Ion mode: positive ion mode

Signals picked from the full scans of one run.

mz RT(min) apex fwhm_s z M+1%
487.257 11.28 7.1e1 5 - -
333.251 11.28 6.8e1 9 - -
478.304 11.35 2.5e2 11 - -
335.269 11.35 5.0e1 9 - -
520.350 11.41 5.7e2 11 1 30
353.282 11.49 9.3e1 9 - -
353.276 11.50 8.8e1 4 - -
478.302 11.62 1.4e2 9 - -
353.281 11.64 4.6e1 4 - -
521.360 11.65 9.8e1 7 - -
279.239 11.65 7.7e1 7 - -
521.348 11.66 8.3e1 9 - -
353.276 11.73 5.1e1 7 - -
141.967 11.74 8.5e1 11 - -
113.970 11.88 4.9e1 26 - -
141.966 11.93 7.4e1 13 - -
380.345 11.94 5.0e1 3 - -
357.274 11.95 8.0e1 7 - -
335.287 11.97 1.1e2 7 - -
401.298 11.97 8.1e1 19 - -
440.369 11.97 6.2e1 11 - -
379.319 11.97 5.6e1 17 - -
445.328 11.97 5.1e1 12 1 30
366.329 11.98 5.3e1 5 - -
410.362 12.02 4.6e1 6 - -
496.352 12.08 1.5e2 17 - -
357.271 12.14 5.5e1 11 - -
380.344 12.18 4.9e1 6 1 23
335.287 12.19 6.2e1 5 - -
141.968 12.29 8.2e1 4 - -
184.993 12.32 5.1e1 26 - -
139.994 12.35 6.0e1 40 - -
522.364 12.44 5.7e1 5 - -
141.968 12.51 6.7e1 6 - -
139.993 12.59 5.5e1 10 - -
141.968 12.65 6.7e1 4 - -
139.994 12.70 5.6e1 6 - -
184.992 12.72 4.6e1 6 - -
139.996 12.77 5.8e1 11 - -
141.967 12.91 6.8e1 18 - -
100.513 12.99 6.0e1 54 - -
143.965 13.06 5.1e1 24 - -
141.970 13.10 6.6e1 10 - -
184.994 13.17 5.1e1 15 - -
139.995 13.21 7.1e1 25 - -
311.269 13.33 8.0e1 9 - -
143.968 13.34 4.9e1 4 - -
184.994 13.41 5.2e1 4 - -
311.269 13.45 7.1e1 13 - -
184.990 13.46 5.4e1 4 1 13
143.970 13.48 5.2e1 4 - -
143.967 13.56 5.5e1 18 - -
143.965 13.78 5.7e1 10 - -
184.993 13.89 7.4e1 31 1 14
243.893 13.99 4.7e1 12 - -
141.987 14.00 5.2e1 8 - -
143.964 14.04 5.5e1 6 - -
447.261 14.22 9.1e1 25 - -
111.524 14.26 6.3e1 107 - -
243.893 14.27 5.6e1 11 - -
139.994 14.30 8.3e1 66 - -
184.991 14.30 6.3e1 5 - -
465.272 14.34 1.0e2 39 - -
141.000 14.36 5.0e1 4 - -
141.001 14.46 5.2e1 12 - -
143.967 14.50 6.4e1 40 - -
243.894 14.57 5.2e1 4 - -
143.966 14.63 6.4e1 9 - -
447.264 14.63 6.2e1 9 - -
637.317 14.66 1.4e2 5 1 35
141.988 14.66 4.6e1 5 - -
465.269 14.76 5.6e1 3 - -
182.971 14.77 5.3e1 16 - -
141.989 14.87 4.6e1 4 - -
113.019 14.95 6.3e1 7 - -
284.921 14.95 4.7e1 4 - -
245.889 14.98 4.8e1 9 - -
223.997 14.99 5.3e1 14 - -
144.986 15.02 4.8e1 6 - -
101.074 15.04 4.9e1 22 - -
111.525 15.10 1.4e2 49 - -
243.892 15.10 1.2e2 33 - -
113.020 15.11 9.1e1 37 - -
186.986 15.11 6.1e1 11 - -
115.970 15.11 5.7e1 28 - -
111.019 15.13 7.5e2 61 - -
112.522 15.14 8.2e1 41 - -
184.994 15.14 1.1e2 4 - -
284.920 15.14 5.1e1 22 1 26
139.993 15.16 1.8e2 52 - -
140.999 15.17 7.9e1 31 - -
100.015 15.17 6.5e1 43 - -
144.989 15.17 5.5e1 10 - -
245.888 15.18 5.3e1 15 - -
112.019 15.20 4.1e2 50 - -
182.970 15.20 8.0e1 17 - -
100.512 15.22 2.2e2 50 - -
141.988 15.22 8.4e1 6 - -
186.990 15.22 4.9e1 8 - -
223.998 15.29 5.5e1 6 - -
143.966 15.31 1.1e2 39 - -
113.022 15.31 7.8e1 8 - -
593.291 15.31 6.3e1 4 1 52
524.520 15.31 4.6e1 4 - -
184.992 15.32 1.0e2 30 - -
223.994 15.32 5.3e1 4 - -
243.893 15.34 8.7e1 16 - -
141.985 15.36 8.3e1 5 - -
186.988 15.36 5.4e1 11 - -
524.526 15.38 4.8e1 16 - -
141.988 15.41 8.5e1 21 - -
224.000 15.41 4.6e1 5 - -
144.989 15.42 5.9e1 12 - -
538.540 15.46 4.6e1 6 - -
144.988 15.51 5.5e1 7 - -
592.585 15.53 4.6e1 4 - -
538.546 15.58 5.6e1 7 - -
141.983 15.61 7.6e1 6 - -
552.551 15.63 5.3e1 4 - -
608.622 15.63 5.2e1 10 - -
568.585 15.64 4.8e1 14 - -
590.578 15.64 4.8e1 7 - -
580.584 15.65 5.1e1 9 - -
550.543 15.66 6.2e1 9 - -
406.341 15.67 1.1e2 6 - -
338.353 15.68 1.9e2 5 1 30
384.356 15.68 6.8e1 10 - -
243.893 15.69 6.5e1 24 - -
562.550 15.69 4.7e1 6 - -
564.559 15.69 6.2e1 13 - -
550.535 15.71 5.2e1 5 - -
763.448 15.72 6.5e1 5 - -
841.540 15.72 5.6e1 4 - -
758.494 15.72 5.0e1 4 - -
552.560 15.75 6.5e1 17 - -
538.550 15.79 5.0e1 4 - -
395.230 15.79 5.0e1 5 - -
622.642 15.80 5.0e1 8 - -
594.613 15.80 5.0e1 7 - -
554.579 15.80 5.3e1 7 - -
606.609 15.81 5.1e1 30 1 58
182.968 15.81 5.0e1 8 - -
536.527 15.81 4.8e1 31 - -
566.574 15.82 6.4e1 29 - -
564.554 15.83 5.8e1 4 - -
592.594 15.84 5.8e1 21 - -
184.991 15.85 6.3e1 12 - -
580.585 15.86 5.8e1 10 - -
538.545 15.86 5.6e1 3 - -
608.620 15.87 6.1e1 4 - -
139.994 15.90 7.5e1 19 - -
182.971 15.90 5.8e1 8 - -
338.353 15.91 6.1e1 14 - -
564.553 15.94 6.4e1 8 - -
580.600 15.95 5.7e1 4 - -
284.300 15.96 1.1e2 4 - -
568.588 15.96 5.3e1 10 - -
566.570 15.97 6.8e1 11 - -
578.572 15.98 6.6e1 23 1 54
538.543 15.98 5.0e1 10 - -
590.579 15.99 5.1e1 11 - -
620.618 16.00 5.7e1 18 - -
592.586 16.01 6.1e1 13 - -
554.569 16.01 5.5e1 13 - -
594.604 16.02 5.9e1 23 - -
562.543 16.02 4.6e1 19 - -
310.317 16.02 5.6e2 5 1 25
534.509 16.02 4.7e1 11 - -
580.589 16.05 6.8e1 12 - -
564.564 16.05 5.8e1 14 - -
606.603 16.07 6.0e1 23 - -
610.645 16.09 4.6e1 8 - -
568.579 16.11 5.0e1 3 - -
552.556 16.12 6.2e1 6 - -
554.580 16.13 5.4e1 9 - -
566.572 16.13 6.0e1 4 - -
592.591 16.14 5.9e1 26 - -
144.988 16.15 7.3e1 17 - -
338.351 16.15 6.5e1 8 - -
538.540 16.15 5.0e1 7 - -
554.569 16.15 4.7e1 5 - -
336.336 16.17 2.2e2 4 1 29
608.622 16.18 5.9e1 18 - -
552.557 16.18 5.4e1 18 - -
620.625 16.19 5.2e1 7 - -
636.654 16.19 5.1e1 4 - -
634.628 16.21 5.3e1 7 - -
604.591 16.23 5.5e1 16 - -
582.606 16.24 5.6e1 5 - -
620.616 16.25 5.7e1 11 - -
144.989 16.26 7.8e1 33 - -
634.639 16.26 4.7e1 4 - -
576.558 16.27 5.0e1 11 - -
646.634 16.30 4.7e1 17 - -
604.582 16.31 5.1e1 7 - -
590.573 16.31 5.0e1 11 1 59
580.589 16.33 6.3e1 9 - -
622.632 16.33 5.4e1 35 - -
608.613 16.33 5.2e1 6 - -
338.346 16.35 5.9e1 5 - -
